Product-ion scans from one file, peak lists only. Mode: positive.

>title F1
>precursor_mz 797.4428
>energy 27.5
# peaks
75.0390,1%
81.0706,2%
87.0615,2%
95.0865,2%
128.9489,1%
133.0923,1%
375.8666,1%
393.9570,1%
413.1786,2%
494.4150,2%
499.4925,2%
534.3268,1%
647.2682,2%
693.4197,15%
797.4443,100%

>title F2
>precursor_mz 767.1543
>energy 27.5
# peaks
56.9656,69%
84.9604,17%
98.9758,68%
110.9757,15%
116.9862,70%
128.9859,34%
134.9965,44%
143.0020,21%
146.9966,51%
158.9965,40%
161.0123,44%
170.9959,24%
177.0070,49%
177.0547,18%
189.0071,50%
201.0071,83%
219.0177,85%
237.0067,15%
237.0285,40%
243.0180,26%
255.0168,35%
261.0283,100%
269.0332,45%
273.0280,47%
279.0392,60%
287.0439,72%
291.0381,17%
311.0436,29%
321.0495,52%
411.0454,20%
443.0483,26%
561.1132,38%
569.0797,22%
573.0962,35%
575.1281,43%
587.0958,28%

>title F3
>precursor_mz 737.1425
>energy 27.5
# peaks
56.9656,67%
84.9604,55%
98.9759,92%
110.9754,20%
116.9862,72%
128.9860,43%
134.9964,39%
143.0016,22%
146.9965,48%
147.0438,30%
158.9967,38%
161.0124,42%
163.0388,20%
170.9966,32%
177.0071,50%
189.0071,59%
201.0070,76%
219.0176,86%
237.0282,38%
239.0225,79%
243.0177,22%
257.0332,92%
261.0282,100%
279.0390,54%
281.0311,33%
321.0498,42%
383.0648,22%
395.0267,20%
411.0453,25%
413.0386,38%
455.0628,22%
539.0748,23%
545.1178,67%
557.0826,37%
573.0972,47%
719.1362,27%

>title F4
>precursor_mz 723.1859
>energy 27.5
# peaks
56.9656,6%
84.9603,3%
98.9758,25%
110.9755,6%
116.9862,20%
128.9860,12%
134.9965,11%
143.0018,6%
146.9964,12%
158.9965,13%
161.0121,12%
170.9964,13%
177.0071,19%
179.0228,3%
182.9962,9%
189.0070,22%
195.0173,3%
201.0069,50%
207.0176,3%
213.0067,4%
219.0176,40%
231.0175,7%
237.0281,20%
243.0175,19%
261.0281,82%
273.0277,6%
279.0386,55%
291.0384,17%
302.0544,3%
321.0490,33%
333.0489,4%
351.0598,9%
381.0707,25%
399.0809,33%
441.0914,100%
442.0964,3%

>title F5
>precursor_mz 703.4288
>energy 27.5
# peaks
67.0550,5%
72.0816,13%
79.0549,3%
81.0341,3%
81.0708,4%
91.0546,4%
93.0707,4%
95.0860,2%
105.0703,3%
241.1310,6%
333.2034,3%
334.2068,4%
335.2192,100%
336.2228,3%
391.1994,10%

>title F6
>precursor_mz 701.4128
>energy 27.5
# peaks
67.0549,3%
72.0816,22%
79.0548,2%
81.0705,2%
91.0547,2%
93.0705,2%
219.1484,5%
241.1312,13%
333.2036,100%
334.2078,2%
351.2005,3%
391.1990,24%

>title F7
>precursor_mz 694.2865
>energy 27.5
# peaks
84.0645,11%
455.4349,12%
459.2174,26%
476.2155,14%
499.1848,12%
522.2152,12%
595.2548,15%
605.2349,16%
606.2797,41%
607.2452,15%
609.2789,16%
622.2794,100%
637.2672,18%
638.2709,31%

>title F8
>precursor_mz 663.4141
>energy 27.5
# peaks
56.9647,14%
56.9679,4%
67.0539,2%
189.0429,2%
199.0636,3%
203.0577,2%
213.0799,4%
217.0748,7%
227.0941,2%
231.0898,4%
269.1057,2%
333.1736,22%
351.1842,100%
369.1949,100%
370.1985,2%
374.1997,10%
387.2059,3%
392.2106,14%
645.4095,3%
663.4177,30%

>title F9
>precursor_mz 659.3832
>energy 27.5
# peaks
56.9657,44%
67.0549,4%
71.9526,4%
79.0549,4%
81.0706,6%
146.9967,6%
171.0332,4%
185.0481,5%
189.0436,7%
199.0641,8%
203.0591,11%
213.0798,18%
217.0745,15%
225.0796,8%
229.0753,7%
231.0901,31%
239.0955,9%
243.0905,8%
251.0953,12%
255.0903,26%
257.1057,5%
267.0902,28%
269.1059,100%
273.1012,22%
285.1011,51%
287.1165,50%
292.1217,17%
303.1123,6%
308.1164,4%
331.1584,8%
349.1686,28%
367.1792,98%
385.1902,16%
390.1955,16%
561.3120,8%
659.3816,26%

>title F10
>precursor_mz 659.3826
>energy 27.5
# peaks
56.9657,11%
71.9526,2%
110.9753,3%
128.9861,6%
129.9941,2%
146.9964,9%
148.0044,6%
160.0043,3%
161.0120,4%
165.0077,2%
189.0432,4%
197.0122,4%
199.0640,4%
201.0071,2%
203.0589,4%
215.0226,9%
217.0746,9%
227.0595,2%
229.0749,6%
231.0903,2%
239.0591,6%
240.0672,3%
245.0698,3%
247.0853,5%
257.0697,21%
258.0774,20%
259.0848,2%
275.0801,8%
276.0881,14%
331.1578,24%
349.1685,100%
350.1736,2%
367.1791,60%
385.1890,2%
390.1951,15%
659.3823,26%

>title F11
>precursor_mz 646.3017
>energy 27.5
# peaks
417.2069,3%
429.1682,3%
430.2169,2%
431.1781,6%
433.2386,9%
444.1906,6%
445.1966,7%
446.2097,2%
459.2176,60%
460.2248,12%
461.2346,9%
470.1950,2%
473.2347,5%
519.2363,10%
531.2384,4%
546.2612,3%
547.2708,31%
548.2725,2%
574.2563,3%
591.2576,4%
606.2838,100%
607.2909,6%

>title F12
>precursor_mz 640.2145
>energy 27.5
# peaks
79.0162,4%
82.0034,6%
85.0292,5%
95.0861,4%
106.0658,5%
121.1016,4%
127.0003,22%
128.0474,7%
141.0523,18%
153.0161,7%
156.0785,16%
169.0110,4%
169.0478,4%
177.1643,5%
181.0482,4%
182.0190,4%
185.0423,5%
210.0852,4%
213.0998,11%
214.1070,8%
227.0528,6%
243.0476,16%
253.0329,4%
271.0423,21%
277.0981,100%
287.0372,34%
300.1050,5%
334.0515,5%
342.1162,14%
344.0961,5%
386.1055,56%
427.1690,10%
443.1642,12%
576.2156,12%
596.2251,19%
640.2143,63%

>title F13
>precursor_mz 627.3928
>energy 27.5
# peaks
56.9656,16%
67.0549,3%
128.9862,5%
146.9965,11%
165.0080,4%
292.1901,2%
293.1938,2%
303.1259,2%
315.1627,33%
331.1574,2%
333.1734,100%
351.1836,26%
356.1896,12%
374.2006,5%

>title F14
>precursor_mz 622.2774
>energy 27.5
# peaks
209.1074,2%
223.1234,2%
389.1793,2%
403.1525,2%
405.2089,2%
417.1709,4%
418.1784,3%
419.1865,2%
431.1887,2%
432.1936,3%
433.2004,5%
446.1742,4%
447.1795,7%
447.2237,5%
448.1855,3%
460.1893,3%
461.1925,8%
462.2044,5%
475.2124,29%
476.2199,14%
477.2292,9%
489.2277,3%
503.2040,6%
535.2319,15%
536.2418,3%
547.2360,5%
548.2397,2%
549.2504,2%
562.2543,19%
563.2661,18%
579.2599,2%
590.2504,8%
593.2404,6%
594.2875,5%
607.2544,5%
622.2779,100%

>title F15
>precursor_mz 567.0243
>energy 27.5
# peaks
116.9862,14%
134.9964,19%
232.9667,9%
234.9992,12%
250.9776,16%
258.9995,19%
261.0304,19%
274.9769,47%
275.9789,9%
276.9758,36%
277.0097,41%
279.0082,12%
282.9997,44%
284.9980,13%
292.9867,20%
298.9773,26%
299.9788,9%
300.9756,19%
301.0101,100%
302.0113,18%
303.0087,34%
316.9881,66%
317.9900,22%
318.9855,57%
319.0200,9%
403.0090,14%
418.9896,15%
425.0137,10%
442.9809,14%
443.0221,33%
445.0228,20%
458.9965,17%
460.0004,8%
460.9989,65%
542.9988,19%
549.0127,17%

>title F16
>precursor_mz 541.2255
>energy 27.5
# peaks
69.0342,1%
70.0659,1%
71.0500,1%
81.0342,1%
85.0288,1%
93.0704,1%
97.0289,1%
118.0652,1%
123.0446,1%
160.0763,1%
161.0795,1%
170.0274,1%
177.0547,1%
185.0392,1%
335.0949,2%
409.1803,2%
523.2166,1%
541.2255,100%

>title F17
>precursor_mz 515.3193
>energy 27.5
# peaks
93.0704,1%
95.0859,1%
109.1018,1%
121.1017,1%
515.3190,100%

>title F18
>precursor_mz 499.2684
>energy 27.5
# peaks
55.0551,1%
57.0343,1%
61.0291,1%
67.0550,3%
69.0342,1%
69.0708,1%
79.0548,2%
81.0704,2%
85.0288,2%
91.0548,2%
93.0705,2%
95.0495,1%
95.0860,3%
97.0292,1%
105.0704,1%
107.0861,2%
108.0891,1%
109.1015,2%
119.0862,1%
131.0858,1%
135.1165,1%
154.0461,1%
193.8386,1%
239.8387,1%
300.8548,1%
355.7591,1%
443.2393,2%
449.9383,1%
499.2663,100%

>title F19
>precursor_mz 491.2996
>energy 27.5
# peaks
67.0549,7%
81.0706,3%
95.0860,4%
109.1015,4%
165.2105,2%
491.3000,100%

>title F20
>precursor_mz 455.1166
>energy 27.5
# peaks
455.1157,100%

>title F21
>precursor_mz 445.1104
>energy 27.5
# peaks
72.0815,9%
89.1080,7%
153.0553,6%
160.0968,6%
192.9980,6%
224.7503,5%
445.1118,100%

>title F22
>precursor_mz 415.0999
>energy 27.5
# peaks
56.5800,10%
69.5439,71%
69.5480,23%
93.1353,10%
98.2151,12%
101.1808,12%
116.9552,9%
190.3197,10%
334.4997,12%
415.0999,100%

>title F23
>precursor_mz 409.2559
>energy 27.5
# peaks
67.0551,1%
69.0707,1%
79.0549,1%
81.0705,1%
93.0707,1%
105.0701,1%
107.0500,1%
109.1011,1%
135.1181,1%
139.0392,1%
208.0688,1%
217.1227,1%
295.1509,1%
309.1672,1%
331.1561,1%
335.2171,1%
349.1706,1%
409.2560,100%

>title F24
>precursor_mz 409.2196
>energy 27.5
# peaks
55.0550,1%
67.0550,1%
79.0550,1%
81.0705,1%
91.0549,1%
95.0494,1%
95.0860,1%
105.0704,1%
335.1781,1%
349.1691,1%
409.2196,100%

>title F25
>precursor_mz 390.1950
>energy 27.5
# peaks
55.0551,2%
56.9656,29%
71.9525,2%
81.0706,3%
128.9866,2%
146.9963,6%
171.0330,2%
185.0490,3%
187.0294,2%
189.0437,2%
199.0645,2%
203.0591,5%
213.0802,2%
217.0748,5%
227.0589,3%
231.0909,4%
241.0747,2%
243.0906,2%
253.1106,3%
257.1060,4%
269.1066,4%
271.1215,3%
287.1174,4%
331.1577,47%
349.1686,100%
350.1739,2%
367.1794,54%
372.1841,15%
390.1949,8%

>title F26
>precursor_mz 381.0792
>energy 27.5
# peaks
58.0613,6%
196.8859,6%
244.9408,6%
328.0540,6%
381.0795,100%

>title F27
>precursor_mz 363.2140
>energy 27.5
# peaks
71.8835,1%
91.0545,1%
96.0811,1%
105.0704,1%
107.0494,1%
124.9470,1%
137.0579,1%
148.8208,1%
167.0590,1%
208.9832,1%
241.8378,1%
363.2141,100%

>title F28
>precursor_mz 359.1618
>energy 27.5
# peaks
54.0485,28%
57.0703,29%
81.0706,52%
91.0543,36%
93.0701,62%
105.0704,42%
107.0857,31%
133.1009,30%
149.0120,52%
294.0454,29%
336.1567,62%
359.1633,100%

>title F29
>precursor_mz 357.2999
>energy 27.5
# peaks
55.0551,71%
57.0344,12%
57.0708,40%
67.0551,93%
69.0707,100%
70.0660,14%
71.0862,27%
79.0550,55%
81.0706,99%
83.0862,73%
85.1017,17%
88.0763,17%
93.0705,62%
95.0861,88%
97.0652,31%
97.1019,42%
107.0860,61%
109.1014,48%
111.0808,14%
111.1171,15%
121.1014,87%
123.1172,23%
128.8533,8%
132.0446,23%
135.1171,60%
137.1332,10%
149.1326,29%
151.1476,9%
163.1483,16%
165.1637,10%
177.1642,9%
186.0301,8%
247.2422,92%
265.2524,65%
339.2890,39%
346.7530,8%

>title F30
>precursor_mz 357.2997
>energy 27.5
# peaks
55.0551,73%
57.0342,14%
57.0707,45%
67.0551,68%
69.0707,100%
69.8793,7%
69.8834,12%
70.0659,18%
71.0864,23%
79.0549,46%
81.0706,84%
83.0862,68%
85.1019,17%
88.0763,24%
93.0704,63%
95.0861,69%
97.0654,29%
97.1017,43%
106.0867,13%
107.0859,44%
109.1015,34%
111.0809,18%
111.1172,16%
121.1014,81%
123.1168,14%
125.0964,7%
132.0441,13%
135.1170,66%
149.1324,27%
151.1481,8%
163.1481,11%
177.1638,8%
247.2422,55%
265.2527,49%
339.2895,29%
339.3439,9%

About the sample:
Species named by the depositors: Artocarpus heterophyllus
Acquired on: Q Exactive
Data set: Reference metabolome of Artocarpus heterophyllus, several tissues, redundant spectra removed
